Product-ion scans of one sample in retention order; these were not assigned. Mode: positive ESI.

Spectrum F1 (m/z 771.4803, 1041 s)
55.053;0.06 | 80.946;0.05 | 95.046;0.05 | 156.075;0.10 | 173.129;0.06 | 174.956;0.06 | 195.004;0.21 | 271.151;0.06 | 685.390;0.10 | 771.481;1.00

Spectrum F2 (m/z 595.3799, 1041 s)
111.040;0.07 | 201.097;0.09 | 210.109;0.06 | 224.943;0.06 | 249.152;0.06 | 256.204;0.10 | 331.173;0.09 | 397.792;0.06 | 529.316;0.09 | 595.380;1.00

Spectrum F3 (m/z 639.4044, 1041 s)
80.950;0.08 | 83.010;0.06 | 95.046;0.06 | 127.036;0.08 | 156.074;0.06 | 186.088;0.05 | 215.095;0.06 | 281.246;0.07 | 553.293;0.07 | 639.406;1.00

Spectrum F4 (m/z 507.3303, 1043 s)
53.001;0.05 | 83.012;0.06 | 91.058;0.04 | 97.025;0.04 | 111.044;0.07 | 132.047;0.04 | 136.063;0.07 | 176.046;0.07 | 217.162;0.05 | 507.329;1.00

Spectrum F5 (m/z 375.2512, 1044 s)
83.085;0.11 | 86.095;0.17 | 111.117;0.08 | 115.045;0.08 | 120.080;0.16 | 123.115;0.08 | 166.087;0.09 | 232.106;0.07 | 249.110;0.07 | 375.251;1.00

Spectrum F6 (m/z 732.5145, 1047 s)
67.053;0.21 | 79.056;0.11 | 81.071;0.11 | 95.090;0.09 | 111.115;0.08 | 123.121;0.11 | 561.486;0.09 | 573.487;1.00 | 574.490;0.47 | 575.500;0.09

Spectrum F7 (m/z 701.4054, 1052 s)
71.013;0.10 | 86.095;0.11 | 90.979;0.23 | 226.952;0.32 | 259.100;0.13 | 371.161;0.17 | 520.794;0.12 | 529.398;0.12 | 530.373;0.11 | 701.407;1.00

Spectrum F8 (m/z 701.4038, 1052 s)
71.050;0.18 | 90.978;0.22 | 96.088;0.12 | 226.948;0.28 | 315.105;0.25 | 409.290;0.21 | 503.244;0.11 | 555.352;0.22 | 563.499;0.15 | 701.408;1.00

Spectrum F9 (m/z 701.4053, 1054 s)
55.055;0.06 | 144.932;0.05 | 211.129;0.09 | 226.953;0.05 | 239.166;0.05 | 315.109;0.10 | 409.292;0.13 | 555.341;0.10 | 556.361;0.05 | 701.405;1.00

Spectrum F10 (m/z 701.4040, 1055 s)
90.978;0.12 | 150.089;0.07 | 156.956;0.09 | 226.952;0.06 | 372.176;0.06 | 373.240;0.06 | 393.855;0.06 | 409.290;0.18 | 555.357;0.11 | 701.405;1.00

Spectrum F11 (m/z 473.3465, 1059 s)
71.067;0.11 | 124.075;0.13 | 132.987;0.10 | 136.064;0.07 | 200.970;0.09 | 217.139;0.07 | 279.155;0.09 | 300.917;0.09 | 403.892;0.06 | 473.347;1.00

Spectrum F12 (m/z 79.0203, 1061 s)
51.022;0.14 | 63.998;1.00 | 79.023;0.23

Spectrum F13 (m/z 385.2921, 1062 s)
82.042;0.10 | 109.065;0.09 | 192.966;0.09 | 283.263;0.12 | 385.293;1.00

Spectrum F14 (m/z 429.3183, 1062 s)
57.069;0.11 | 90.977;0.35 | 102.036;0.11 | 155.119;0.10 | 158.962;0.17 | 166.052;0.24 | 169.018;0.09 | 210.184;0.09 | 226.952;0.13 | 429.319;1.00

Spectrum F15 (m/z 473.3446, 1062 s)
100.991;0.07 | 173.995;0.07 | 237.108;0.07 | 240.936;0.07 | 260.141;0.06 | 300.888;0.06 | 307.173;0.07 | 318.207;0.04 | 387.157;0.06 | 473.346;1.00

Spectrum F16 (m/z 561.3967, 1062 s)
123.119;0.08 | 136.066;0.04 | 158.950;0.07 | 159.103;0.04 | 162.052;0.11 | 219.933;0.05 | 253.026;0.06 | 469.378;0.05 | 472.959;0.05 | 561.399;1.00

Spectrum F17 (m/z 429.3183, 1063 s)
75.029;0.11 | 101.073;0.07 | 148.042;0.09 | 148.911;0.07 | 156.952;0.11 | 157.966;0.09 | 158.951;0.08 | 158.964;0.12 | 226.951;0.08 | 429.318;1.00

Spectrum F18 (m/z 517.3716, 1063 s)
95.086;0.07 | 137.066;0.05 | 144.080;0.06 | 149.019;0.07 | 167.144;0.07 | 237.224;0.06 | 253.129;0.07 | 316.150;0.05 | 409.995;0.06 | 517.371;1.00

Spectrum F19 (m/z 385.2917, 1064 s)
84.047;0.09 | 139.076;0.07 | 156.955;0.05 | 161.992;0.05 | 183.114;0.08 | 249.941;0.05 | 268.964;0.10 | 315.151;0.09 | 319.668;0.04 | 385.292;1.00

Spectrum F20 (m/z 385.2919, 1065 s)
100.111;0.11 | 120.930;0.06 | 175.086;0.07 | 182.911;0.12 | 264.848;0.06 | 283.261;0.07 | 284.869;0.11 | 385.294;1.00

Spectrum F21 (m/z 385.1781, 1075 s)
82.078;0.06 | 85.011;0.07 | 133.087;0.07 | 139.038;0.09 | 164.931;0.07 | 213.958;0.09 | 249.246;0.05 | 318.219;0.07 | 363.722;0.10 | 385.177;1.00

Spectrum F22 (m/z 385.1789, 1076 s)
57.071;0.07 | 58.994;0.10 | 82.943;0.06 | 97.066;0.09 | 109.102;0.09 | 121.100;0.08 | 142.049;0.06 | 183.063;0.10 | 232.091;0.05 | 385.177;1.00

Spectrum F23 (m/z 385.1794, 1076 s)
155.084;0.04 | 198.106;0.07 | 203.082;0.07 | 220.987;0.05 | 244.975;0.04 | 268.138;0.07 | 294.280;0.06 | 327.193;0.04 | 342.010;0.03 | 385.178;1.00

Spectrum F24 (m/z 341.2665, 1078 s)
57.070;0.08 | 81.069;0.10 | 86.097;0.06 | 91.054;0.08 | 127.109;0.11 | 159.068;0.13 | 233.071;0.05 | 242.923;0.04 | 341.268;1.00

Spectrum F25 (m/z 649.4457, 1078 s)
72.080;0.06 | 95.045;0.08 | 164.921;0.11 | 172.924;0.07 | 198.128;0.10 | 353.251;0.06 | 385.178;0.06 | 448.029;0.06 | 536.519;0.07 | 649.448;1.00

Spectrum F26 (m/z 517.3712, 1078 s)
45.033;0.04 | 83.093;0.04 | 136.059;0.04 | 156.956;0.11 | 176.064;0.06 | 185.122;0.03 | 189.102;0.05 | 360.852;0.04 | 385.175;0.08 | 517.371;1.00

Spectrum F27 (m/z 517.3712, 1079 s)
90.977;0.08 | 156.953;0.08 | 171.093;0.04 | 186.970;0.05 | 189.101;0.13 | 209.965;0.05 | 222.972;0.04 | 385.178;0.15 | 401.151;0.04 | 517.372;1.00

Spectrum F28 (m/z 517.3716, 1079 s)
184.110;0.04 | 189.102;0.07 | 195.007;0.06 | 227.975;0.05 | 236.976;0.05 | 385.181;0.10 | 395.131;0.05 | 402.775;0.05 | 515.543;0.05 | 517.372;1.00

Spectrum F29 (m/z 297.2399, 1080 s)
80.948;0.17 | 99.080;0.16 | 155.058;0.17 | 162.048;0.16 | 183.140;0.24 | 184.077;0.24 | 214.916;0.19 | 220.095;0.18 | 268.137;0.23 | 297.240;1.00

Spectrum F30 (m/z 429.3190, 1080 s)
90.976;0.13 | 101.071;0.03 | 150.094;0.02 | 158.965;0.07 | 224.942;0.02 | 226.953;0.06 | 311.293;0.02 | 324.165;0.02 | 387.184;0.02 | 429.319;1.00

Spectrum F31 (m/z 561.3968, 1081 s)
80.947;0.06 | 90.979;0.09 | 218.921;0.06 | 222.090;0.06 | 240.176;0.07 | 265.197;0.07 | 307.222;0.08 | 545.440;0.07 | 559.676;0.10 | 561.396;1.00

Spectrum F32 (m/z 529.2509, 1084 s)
57.073;0.20 | 70.064;0.17 | 102.032;0.11 | 124.938;0.10 | 198.975;0.60 | 220.922;0.12 | 312.192;0.10 | 341.205;0.12 | 437.197;0.15 | 529.256;1.00

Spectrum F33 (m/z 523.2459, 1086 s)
59.049;0.18 | 136.063;0.07 | 136.932;0.08 | 137.031;0.07 | 153.102;0.06 | 193.988;0.07 | 194.117;0.22 | 385.184;0.07 | 521.337;0.08 | 523.245;1.00

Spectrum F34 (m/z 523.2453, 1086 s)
59.048;0.15 | 184.990;0.09 | 194.116;0.16 | 213.183;0.06 | 295.194;0.07 | 366.825;0.06 | 395.025;0.06 | 432.322;0.09 | 505.953;0.10 | 523.245;1.00

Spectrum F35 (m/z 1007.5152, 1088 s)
507.270;0.04 | 523.246;1.00 | 524.248;0.31 | 525.246;0.12

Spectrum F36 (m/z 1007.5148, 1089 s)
90.976;0.07 | 92.981;0.04 | 226.952;0.06 | 523.246;1.00 | 524.251;0.57 | 525.246;0.21 | 526.246;0.06 | 574.891;0.06 | 703.305;0.05 | 751.363;0.06

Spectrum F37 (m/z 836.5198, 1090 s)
90.065;0.06 | 120.004;0.06 | 164.011;0.06 | 164.921;0.06 | 220.066;0.08 | 507.272;1.00 | 508.274;0.53 | 509.277;0.15 | 565.126;0.06 | 637.320;0.06

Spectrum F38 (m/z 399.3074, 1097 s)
81.019;0.23 | 94.024;0.12 | 96.069;0.14 | 142.026;0.17 | 150.090;0.13 | 193.129;0.14 | 273.194;0.13 | 275.063;0.16 | 287.121;0.15 | 399.311;1.00

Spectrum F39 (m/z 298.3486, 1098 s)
55.055;0.06 | 70.065;0.11 | 71.085;0.14 | 74.095;0.08 | 74.102;0.13 | 115.051;0.07 | 156.956;0.07 | 230.131;0.09 | 268.138;0.12 | 298.345;1.00

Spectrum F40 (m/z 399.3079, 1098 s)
55.016;0.08 | 71.085;0.09 | 81.017;0.08 | 90.977;0.08 | 198.123;0.11 | 208.129;0.07 | 218.189;0.09 | 301.832;0.09 | 393.207;0.08 | 399.308;1.00

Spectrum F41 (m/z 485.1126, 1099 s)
123.080;0.04 | 133.108;0.03 | 135.002;0.04 | 156.950;0.04 | 171.104;0.03 | 297.196;0.04 | 313.276;0.05 | 313.294;0.04 | 453.795;0.04 | 485.113;1.00

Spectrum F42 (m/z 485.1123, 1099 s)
55.052;0.08 | 89.062;0.08 | 99.083;0.08 | 133.100;0.23 | 156.956;0.11 | 208.896;0.12 | 224.945;0.11 | 238.875;0.08 | 313.275;0.36 | 485.113;1.00

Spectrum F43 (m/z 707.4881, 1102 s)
156.955;0.16 | 182.070;0.10 | 216.083;0.12 | 221.011;0.17 | 232.907;0.12 | 261.122;0.12 | 455.707;0.12 | 547.472;0.28 | 565.515;0.09 | 707.488;1.00

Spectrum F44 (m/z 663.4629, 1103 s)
82.944;0.10 | 90.976;0.04 | 123.043;0.03 | 264.149;0.04 | 266.874;0.04 | 335.257;0.03 | 344.848;0.04 | 389.833;0.04 | 529.248;0.04 | 663.464;1.00

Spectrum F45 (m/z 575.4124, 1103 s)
70.064;0.06 | 79.053;0.06 | 87.983;0.05 | 121.100;0.05 | 123.115;0.06 | 234.896;0.04 | 244.977;0.04 | 282.899;0.04 | 325.215;0.04 | 575.413;1.00

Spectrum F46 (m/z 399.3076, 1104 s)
45.035;0.13 | 94.026;0.06 | 116.016;0.06 | 130.052;0.09 | 151.097;0.07 | 166.119;0.06 | 210.108;0.14 | 217.109;0.11 | 334.150;0.08 | 399.308;1.00

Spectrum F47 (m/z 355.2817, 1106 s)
59.031;0.05 | 61.010;0.22 | 75.025;0.05 | 89.042;0.06 | 97.047;0.08 | 113.078;0.06 | 128.099;0.06 | 135.117;0.05 | 210.108;0.05 | 355.282;1.00

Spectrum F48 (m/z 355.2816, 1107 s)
61.011;0.21 | 71.086;0.07 | 90.977;0.11 | 97.046;0.06 | 99.064;0.09 | 101.042;0.24 | 113.078;0.13 | 115.056;0.09 | 220.932;0.10 | 355.282;1.00

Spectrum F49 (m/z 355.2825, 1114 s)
61.010;0.33 | 75.025;0.16 | 77.004;0.10 | 81.019;0.19 | 83.030;0.11 | 113.078;0.23 | 117.075;0.15 | 125.080;0.11 | 130.077;0.12 | 355.281;1.00

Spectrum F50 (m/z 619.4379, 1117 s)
110.072;0.10 | 156.955;0.07 | 184.989;0.07 | 186.908;0.06 | 265.220;0.07 | 385.177;0.10 | 490.435;0.06 | 520.831;0.08 | 600.262;0.06 | 619.440;1.00

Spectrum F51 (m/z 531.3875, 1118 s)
55.052;0.08 | 70.065;0.07 | 155.080;0.07 | 164.921;0.08 | 195.004;0.21 | 240.917;0.11 | 242.186;0.08 | 337.270;0.07 | 339.290;0.08 | 531.387;1.00

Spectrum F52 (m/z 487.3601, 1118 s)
80.947;0.05 | 90.977;0.13 | 156.955;0.05 | 165.109;0.04 | 188.108;0.06 | 212.084;0.04 | 216.922;0.05 | 284.898;0.04 | 352.238;0.06 | 487.359;1.00

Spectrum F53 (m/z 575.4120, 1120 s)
55.054;0.08 | 82.022;0.08 | 176.067;0.07 | 247.118;0.06 | 295.189;0.08 | 459.365;0.07 | 509.317;0.08 | 511.292;0.07 | 541.329;0.09 | 575.412;1.00

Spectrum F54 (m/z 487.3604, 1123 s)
57.068;0.15 | 85.100;0.25 | 98.984;0.18 | 155.011;0.17 | 158.962;0.18 | 173.028;0.16 | 188.028;0.16 | 313.276;0.32 | 314.279;0.24 | 487.361;1.00

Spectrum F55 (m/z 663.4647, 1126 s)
79.054;0.08 | 94.073;0.08 | 118.999;0.09 | 164.105;0.08 | 186.986;0.08 | 198.975;0.10 | 313.270;0.08 | 529.247;0.11 | 636.267;0.08 | 663.461;1.00

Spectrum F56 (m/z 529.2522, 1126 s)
85.996;0.14 | 97.064;0.12 | 103.014;0.17 | 137.068;0.16 | 142.947;0.13 | 162.134;0.16 | 198.975;0.91 | 345.200;0.13 | 437.204;0.48 | 529.253;1.00

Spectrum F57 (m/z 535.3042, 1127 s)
69.071;0.07 | 81.069;0.05 | 97.100;0.06 | 118.922;0.05 | 178.083;0.05 | 195.002;0.19 | 217.120;0.06 | 339.286;0.06 | 517.291;0.10 | 535.304;1.00

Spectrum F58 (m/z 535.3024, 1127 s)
67.052;0.02 | 191.029;0.02 | 194.117;0.02 | 195.004;0.16 | 203.081;0.02 | 340.292;0.03 | 517.291;0.03 | 533.285;0.02 | 533.393;0.03 | 535.305;1.00

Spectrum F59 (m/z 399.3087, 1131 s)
81.019;0.12 | 94.026;0.09 | 97.100;0.05 | 107.085;0.06 | 121.051;0.06 | 130.066;0.05 | 164.103;0.05 | 194.117;0.06 | 210.109;0.06 | 399.309;1.00

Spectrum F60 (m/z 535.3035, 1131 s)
97.101;0.08 | 102.130;0.05 | 193.066;0.04 | 195.005;0.15 | 196.006;0.06 | 224.146;0.05 | 299.193;0.05 | 382.980;0.04 | 533.492;0.04 | 535.302;1.00

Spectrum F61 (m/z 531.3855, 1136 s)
98.061;0.09 | 135.002;0.12 | 218.921;0.12 | 226.956;0.13 | 254.189;0.10 | 312.834;0.17 | 413.269;0.13 | 471.234;0.09 | 512.488;0.10 | 531.384;1.00

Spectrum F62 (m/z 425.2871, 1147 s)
68.052;0.11 | 111.080;0.11 | 133.085;0.09 | 187.076;0.08 | 188.146;0.07 | 232.892;0.09 | 286.108;0.06 | 365.212;0.10 | 400.388;0.11 | 425.288;1.00

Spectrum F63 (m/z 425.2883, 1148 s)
80.947;0.07 | 87.044;0.08 | 149.137;0.09 | 172.110;0.09 | 190.118;0.10 | 203.913;0.07 | 301.140;0.07 | 313.267;0.08 | 423.342;0.07 | 425.289;1.00

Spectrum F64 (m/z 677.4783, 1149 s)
72.088;0.07 | 208.950;0.06 | 226.965;0.06 | 269.994;0.07 | 276.944;0.07 | 280.206;0.07 | 325.896;0.07 | 326.884;0.09 | 521.334;0.07 | 677.478;1.00

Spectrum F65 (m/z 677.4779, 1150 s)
64.977;0.06 | 97.100;0.06 | 109.103;0.06 | 165.113;0.17 | 166.063;0.07 | 200.956;0.06 | 227.952;0.10 | 483.471;0.07 | 577.516;0.06 | 677.477;1.00

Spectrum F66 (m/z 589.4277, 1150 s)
67.057;0.06 | 128.953;0.06 | 175.038;0.03 | 205.159;0.03 | 226.951;0.04 | 304.856;0.04 | 304.932;0.04 | 318.951;0.04 | 452.205;0.05 | 589.427;1.00

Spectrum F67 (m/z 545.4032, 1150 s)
70.074;0.06 | 83.084;0.06 | 90.977;0.08 | 226.956;0.05 | 266.911;0.05 | 350.285;0.05 | 486.266;0.05 | 541.296;0.05 | 543.490;0.05 | 545.403;1.00

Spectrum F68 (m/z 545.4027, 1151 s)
69.069;0.07 | 90.976;0.07 | 148.934;0.05 | 158.966;0.04 | 165.113;0.04 | 175.034;0.05 | 224.945;0.06 | 317.096;0.05 | 339.282;0.04 | 545.402;1.00

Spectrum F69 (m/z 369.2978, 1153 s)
96.994;0.12 | 138.959;0.05 | 166.066;0.03 | 173.079;0.04 | 210.110;0.04 | 213.112;0.08 | 355.216;0.04 | 369.297;1.00

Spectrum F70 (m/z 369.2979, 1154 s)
86.095;0.08 | 96.992;0.13 | 125.022;0.03 | 177.088;0.05 | 248.994;0.04 | 296.300;0.02 | 352.303;0.04 | 353.216;0.04 | 356.215;0.03 | 369.297;1.00

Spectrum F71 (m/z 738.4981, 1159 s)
120.967;0.18 | 164.008;1.00 | 167.978;0.08 | 265.969;0.09 | 575.501;0.09 | 576.501;0.08 | 597.483;0.18 | 598.489;0.09 | 695.458;0.19 | 738.499;0.27

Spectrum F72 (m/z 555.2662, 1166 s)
124.937;0.30 | 158.963;0.24 | 177.109;0.11 | 198.974;0.98 | 199.978;0.14 | 216.922;0.23 | 226.953;0.14 | 463.221;0.74 | 532.013;0.14 | 555.265;1.00

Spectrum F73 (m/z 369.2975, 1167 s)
96.992;0.11 | 157.089;0.09 | 166.063;0.09 | 166.905;0.08 | 177.089;0.07 | 214.092;0.09 | 217.105;0.07 | 267.000;0.08 | 323.146;0.08 | 369.299;1.00

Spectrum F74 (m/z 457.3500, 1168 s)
67.055;0.09 | 80.949;0.09 | 123.095;0.06 | 129.986;0.06 | 183.101;0.07 | 210.125;0.04 | 213.137;0.04 | 219.963;0.05 | 252.978;0.04 | 457.350;1.00

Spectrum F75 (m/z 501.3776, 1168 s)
89.062;0.09 | 111.122;0.08 | 156.955;0.05 | 173.107;0.06 | 184.074;0.07 | 195.103;0.06 | 226.953;0.05 | 313.266;0.05 | 484.302;0.06 | 501.376;1.00

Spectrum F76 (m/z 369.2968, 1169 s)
98.002;0.08 | 107.086;0.15 | 118.031;0.17 | 176.064;0.18 | 186.130;0.10 | 193.082;0.12 | 195.101;0.09 | 250.118;0.11 | 303.142;0.10 | 369.298;1.00

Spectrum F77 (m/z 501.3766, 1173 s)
159.968;0.15 | 163.146;0.08 | 172.932;0.11 | 176.064;0.09 | 192.069;0.08 | 224.947;0.11 | 238.963;0.10 | 302.093;0.09 | 482.207;0.08 | 501.375;1.00

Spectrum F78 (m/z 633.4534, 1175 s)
81.017;0.18 | 90.977;0.43 | 150.093;0.20 | 158.964;0.21 | 165.115;0.17 | 166.121;0.12 | 226.952;0.69 | 233.170;0.11 | 493.394;0.11 | 633.453;1.00

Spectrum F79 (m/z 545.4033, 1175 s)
90.976;0.11 | 96.922;0.11 | 150.012;0.06 | 156.953;0.06 | 161.017;0.06 | 175.034;0.12 | 226.952;0.10 | 342.970;0.09 | 496.829;0.07 | 545.403;1.00

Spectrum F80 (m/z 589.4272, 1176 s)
123.119;0.06 | 181.019;0.07 | 196.115;0.07 | 209.079;0.06 | 227.065;0.06 | 307.131;0.06 | 317.168;0.07 | 459.193;0.07 | 520.368;0.06 | 589.426;1.00

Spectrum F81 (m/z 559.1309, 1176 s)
89.059;0.04 | 135.103;0.03 | 158.964;0.04 | 165.112;0.04 | 209.029;0.05 | 218.921;0.03 | 226.950;0.04 | 228.956;0.03 | 304.265;0.03 | 559.133;1.00

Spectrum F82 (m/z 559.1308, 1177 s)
149.057;0.02 | 198.972;0.02 | 209.031;0.02 | 218.924;0.05 | 225.060;0.02 | 226.950;0.02 | 279.122;0.02 | 304.263;0.03 | 377.302;0.02 | 559.131;1.00

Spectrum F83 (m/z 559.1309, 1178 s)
73.047;0.05 | 82.944;0.03 | 90.977;0.06 | 209.031;0.03 | 220.934;0.03 | 225.062;0.03 | 226.951;0.04 | 357.065;0.03 | 358.064;0.04 | 559.131;1.00

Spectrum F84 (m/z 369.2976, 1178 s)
73.047;0.51 | 134.104;0.07 | 139.038;0.07 | 147.073;0.07 | 149.044;0.08 | 186.908;0.08 | 207.038;0.10 | 223.065;0.06 | 266.997;0.13 | 369.296;1.00

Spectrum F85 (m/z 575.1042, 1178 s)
81.071;0.81 | 101.063;1.00 | 174.127;0.83 | 181.162;0.72 | 238.157;0.83 | 265.251;0.81 | 295.114;0.66 | 346.219;0.72 | 366.318;0.68 | 530.306;0.94

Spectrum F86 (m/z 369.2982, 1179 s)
73.046;0.32 | 80.954;0.05 | 96.992;0.03 | 98.922;0.03 | 133.013;0.05 | 210.110;0.03 | 299.058;0.03 | 318.707;0.03 | 355.074;0.03 | 369.298;1.00

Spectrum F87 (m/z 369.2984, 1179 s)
73.047;0.38 | 84.963;0.03 | 91.058;0.04 | 96.922;0.04 | 99.001;0.05 | 103.074;0.03 | 149.041;0.04 | 266.999;0.04 | 278.904;0.04 | 369.298;1.00

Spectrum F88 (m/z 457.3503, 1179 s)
57.070;0.07 | 90.976;0.03 | 176.143;0.04 | 197.129;0.05 | 224.939;0.04 | 226.953;0.04 | 315.153;0.04 | 383.292;0.04 | 455.332;0.04 | 457.350;1.00

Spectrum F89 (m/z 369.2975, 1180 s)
73.046;0.18 | 96.922;0.05 | 96.992;0.06 | 166.063;0.05 | 172.076;0.04 | 176.066;0.05 | 181.082;0.05 | 196.110;0.03 | 197.951;0.03 | 369.298;1.00

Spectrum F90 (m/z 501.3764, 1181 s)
57.034;0.11 | 90.977;0.07 | 91.980;0.12 | 170.973;0.07 | 222.149;0.12 | 226.951;0.09 | 318.956;0.09 | 319.138;0.10 | 459.245;0.07 | 501.377;1.00

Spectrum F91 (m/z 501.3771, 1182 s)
90.977;0.20 | 135.095;0.07 | 162.054;0.07 | 174.111;0.06 | 175.127;0.04 | 187.112;0.05 | 201.124;0.04 | 249.152;0.06 | 320.857;0.05 | 501.377;1.00

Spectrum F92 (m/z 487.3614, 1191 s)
71.085;0.13 | 80.948;0.22 | 81.020;0.09 | 149.018;0.09 | 158.964;0.14 | 165.114;0.09 | 224.941;0.22 | 226.949;0.18 | 278.187;0.10 | 487.359;1.00

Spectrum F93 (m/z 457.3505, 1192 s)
59.061;0.08 | 177.110;0.09 | 184.987;0.06 | 188.143;0.10 | 190.122;0.06 | 225.149;0.07 | 233.186;0.08 | 338.186;0.09 | 367.216;0.06 | 457.352;1.00

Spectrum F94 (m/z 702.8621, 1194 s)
90.977;0.72 | 98.060;0.14 | 120.056;0.10 | 123.080;0.12 | 156.954;0.25 | 192.042;0.10 | 224.941;0.11 | 226.952;1.00 | 362.925;0.21 | 563.464;0.17

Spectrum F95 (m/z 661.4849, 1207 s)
59.053;0.13 | 254.900;0.08 | 258.092;0.11 | 337.173;0.09 | 364.176;0.08 | 379.222;0.11 | 388.191;0.09 | 644.576;0.11 | 659.634;0.09 | 661.485;1.00

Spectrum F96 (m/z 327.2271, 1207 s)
57.071;0.17 | 98.985;1.00 | 113.087;0.12 | 123.044;0.19 | 125.098;0.17 | 163.111;0.12 | 176.141;0.16 | 185.128;0.19 | 210.119;0.13 | 327.228;0.65

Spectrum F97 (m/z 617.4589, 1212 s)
45.034;0.06 | 95.087;0.04 | 160.076;0.04 | 179.073;0.03 | 197.085;0.04 | 211.033;0.04 | 245.118;0.04 | 393.335;0.03 | 615.564;0.07 | 617.462;1.00

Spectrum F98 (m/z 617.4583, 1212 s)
59.065;0.04 | 79.064;0.05 | 90.976;0.05 | 174.125;0.04 | 186.055;0.05 | 226.954;0.05 | 351.236;0.04 | 514.298;0.05 | 550.314;0.04 | 617.461;1.00

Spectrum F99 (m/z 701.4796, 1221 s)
62.981;0.07 | 90.977;0.20 | 118.077;0.09 | 156.959;0.07 | 158.965;0.07 | 226.951;0.77 | 292.928;0.16 | 362.921;0.11 | 699.458;0.12 | 701.478;1.00

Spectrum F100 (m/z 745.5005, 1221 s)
82.944;0.12 | 90.977;0.14 | 156.954;0.09 | 165.118;0.10 | 184.072;0.09 | 302.251;0.10 | 603.534;0.14 | 604.532;0.10 | 743.497;0.13 | 745.502;1.00

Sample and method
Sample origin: Pseudomonas aeruginosa
Instrument: timsTOF Pro
Preparation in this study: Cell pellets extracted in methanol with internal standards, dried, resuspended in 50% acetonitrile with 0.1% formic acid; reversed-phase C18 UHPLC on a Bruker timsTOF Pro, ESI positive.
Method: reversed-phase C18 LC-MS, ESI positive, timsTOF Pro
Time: grown to OD600 about 2
Material: bacterial cell pellet
Medium: LB medium
Extract: methanol
Strain: isolate CH4591
Title: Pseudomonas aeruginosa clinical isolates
